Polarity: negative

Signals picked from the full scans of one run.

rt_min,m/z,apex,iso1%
4.39,596.108,6.5e2,-
4.40,156.894,3.9e1,-
4.42,656.125,7.2e1,-
4.46,893.178,3.9e3,45
4.46,891.158,1.7e2,77
4.47,482.063,3.1e3,-
4.47,1017.052,5.0e2,-
4.47,1019.053,3.7e2,-
4.47,484.070,2.2e2,-
4.47,605.945,1.7e2,-
4.47,604.943,1.3e2,-
4.47,1037.072,4.7e1,-
4.47,536.990,4.4e1,-
4.49,449.081,2.0e3,-
4.49,451.079,5.0e2,-
4.49,477.064,2.8e2,-
4.49,986.073,1.4e2,-
4.49,494.080,1.4e2,-
4.49,466.074,1.3e2,-
4.49,574.967,9.6e1,-
4.49,581.986,7.7e1,-
4.49,1053.037,6.2e1,-
4.51,464.072,6.0e2,-
4.54,164.893,4.3e1,-
4.59,577.153,3.6e3,36
4.59,670.127,2.0e2,-
4.59,679.075,1.9e2,-
4.59,725.075,1.1e2,-
4.63,893.175,2.5e3,49
4.63,891.162,9.9e1,70
4.63,949.106,7.1e1,-
4.66,607.163,3.8e3,33
4.66,753.058,1.1e2,-
4.71,556.263,8.0e2,38
4.73,669.118,1.0e2,-
4.73,446.078,6.8e1,-
4.74,599.117,4.7e2,-
4.74,595.103,3.4e2,-
4.74,654.025,1.1e2,-
4.74,699.044,6.5e1,-
4.74,612.104,6.4e1,-
4.74,753.955,5.9e1,-
4.76,596.107,1.4e4,22
4.76,652.026,1.4e2,-
4.76,907.194,1.3e2,50
4.78,1431.337,3.2e1,-
4.80,684.142,9.9e2,-
4.80,686.144,2.2e2,-
4.81,474.109,3.1e2,-
4.81,476.103,4.6e1,-
4.81,161.893,3.8e1,-
4.81,209.037,3.0e1,-
4.85,510.191,2.2e2,-
4.85,656.129,8.4e1,-
4.86,223.059,2.8e2,-
4.86,957.354,2.3e2,-
4.86,907.188,7.2e1,-
4.86,733.305,6.8e1,-
4.86,999.280,4.4e1,-
4.88,895.367,8.3e1,59
4.88,668.122,3.9e1,-
4.90,955.252,4.8e2,58
4.90,924.375,4.3e2,50
4.90,116.930,3.1e1,-
4.91,597.125,6.9e2,-
4.93,684.142,2.2e2,-
4.97,878.183,3.9e1,-
4.98,495.082,3.5e4,-
4.98,496.080,2.2e4,-
4.98,1542.175,1.6e3,-
4.98,574.040,8.2e2,-
4.98,1045.085,8.0e2,48
4.98,990.168,6.7e2,-
4.98,1042.075,5.9e2,-
4.98,621.963,4.1e2,25
4.98,619.961,3.0e2,59
4.98,618.963,2.4e2,-
4.98,639.973,2.3e2,-
4.98,1143.055,2.2e2,-
4.98,615.964,2.0e2,-
4.98,617.963,1.5e2,-
4.98,496.596,1.4e2,-
4.98,594.008,9.9e1,-
5.00,1011.153,2.0e2,-
5.00,593.000,1.4e2,-
5.00,596.006,1.3e2,-
5.02,551.998,1.4e2,28
5.02,699.917,5.4e1,-
5.02,417.971,4.2e1,-
5.03,698.159,3.8e3,34
5.03,697.154,1.1e2,-
5.08,648.926,8.5e1,-
5.08,597.130,7.6e1,-
5.08,510.065,3.7e1,-
5.10,895.191,3.5e3,47
5.10,448.095,2.3e3,29
5.10,531.057,1.0e3,-
5.10,549.019,4.7e2,-
5.10,445.075,4.5e2,43
5.10,592.983,2.9e2,-
